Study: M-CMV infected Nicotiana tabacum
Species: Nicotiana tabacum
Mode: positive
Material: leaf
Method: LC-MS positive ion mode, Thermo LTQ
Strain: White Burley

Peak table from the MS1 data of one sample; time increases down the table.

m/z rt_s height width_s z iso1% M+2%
282.0 1 6.6e4 1 - - -
178.9 1 5.5e4 2 - - -
177.9 1 3.9e4 2 - - -
159.9 1 3.6e4 2 - - -
296.7 1 3.0e4 2 - - -
264.9 1 2.8e4 2 - - -
210.9 1 2.5e4 2 - - -
192.0 1 2.4e4 2 - - -
284.9 1 1.9e4 2 - - -
303.5 14 1.5e4 12 - - -
302.2 31 1.9e4 5 - - -
258.2 31 1.7e4 5 - - -
194.2 31 6.6e4 4 - - -
398.0 31 2.7e4 4 - - -
438.7 31 2.4e4 2 - - -
628.0 31 2.4e4 5 - - -
736.5 31 2.1e4 4 - - -
260.0 31 2.0e4 5 - - -
427.0 31 1.9e4 5 - - -
208.0 31 1.7e4 2 - - -
410.5 31 1.7e4 5 - - -
465.9 31 1.5e4 1 - - -
458.6 31 1.5e4 4 - - -
641.6 31 1.4e4 3 - - -
156.1 32 6.1e4 5 - - -
416.9 32 5.6e4 5 - - -
402.7 32 5.3e4 1 - - -
139.9 32 4.8e4 6 - - -
401.7 32 4.8e4 5 - - -
348.9 32 4.3e4 2 - - -
188.0 32 3.3e4 3 - - -
587.3 32 3.0e4 3 - - -
252.0 32 2.9e4 5 - - -
404.1 32 2.9e4 4 - - -
437.9 32 2.8e4 6 - - -
417.8 32 2.8e4 4 - - -
743.5 32 2.5e4 5 - - -
392.8 32 2.5e4 4 - - -
376.1 32 2.3e4 3 - - -
687.9 32 2.3e4 5 - - -
635.3 32 2.2e4 3 - - -
212.1 32 2.2e4 5 - - -
672.7 32 2.1e4 3 - - -
610.9 32 2.1e4 4 - - -
685.2 32 2.0e4 3 - - -
318.1 32 2.0e4 3 - - -
192.0 32 1.9e4 4 - - -
350.1 32 1.9e4 3 - - -
728.0 32 1.8e4 5 - - -
512.3 32 1.8e4 3 - - -
499.2 32 1.8e4 5 - - -
518.1 32 1.8e4 2 - - -
749.5 32 1.8e4 4 - - -
500.1 32 1.8e4 4 - - -
560.6 32 1.7e4 6 - - -
582.8 32 1.7e4 4 - - -
266.9 32 1.6e4 7 - - -
570.9 32 1.6e4 3 - - -
426.6 32 1.6e4 3 - - -
388.5 32 1.6e4 4 - - -
374.7 32 1.5e4 4 - - -
624.1 32 1.5e4 5 - - -
476.6 32 1.5e4 3 - - -
884.6 32 1.5e4 2 - - -
556.3 32 1.4e4 2 - - -
918.2 32 1.4e4 3 - - -
468.1 32 1.4e4 3 - - -
857.8 32 1.4e4 3 - - -
400.8 32 5.7e4 3 - - -
262.1 32 5.1e4 4 - - -
516.1 32 4.6e4 4 - - -
416.2 32 4.3e4 2 - - -
216.9 32 3.6e4 2 - - -
873.1 32 3.6e4 4 - - -
161.0 32 3.4e4 4 - - -
443.0 32 3.3e4 3 - - -
474.2 32 3.3e4 2 - - -
459.7 32 3.0e4 3 - - -
258.8 32 2.9e4 2 - - -
642.9 32 2.7e4 3 - - -
735.8 32 2.7e4 4 - - -
475.1 32 2.6e4 4 - - -
332.7 32 2.6e4 6 - - -
431.4 32 2.5e4 4 - - -
970.0 32 2.5e4 2 - - -
547.3 32 2.4e4 3 - - -
486.0 32 2.3e4 5 - - -
860.9 32 2.2e4 2 - - -
935.8 32 2.2e4 3 - - -
636.2 32 2.1e4 3 - - -
737.7 32 1.8e4 8 - - -
772.0 32 1.6e4 5 - - -
812.9 32 1.6e4 2 - - -
650.2 32 1.6e4 3 - - -
654.6 32 1.4e4 3 - - -
134.0 33 5.5e4 4 - - -
348.1 33 4.9e4 3 - - -
430.5 33 4.0e4 3 - - -
346.9 33 3.5e4 4 - - -
540.6 33 3.2e4 2 - - -
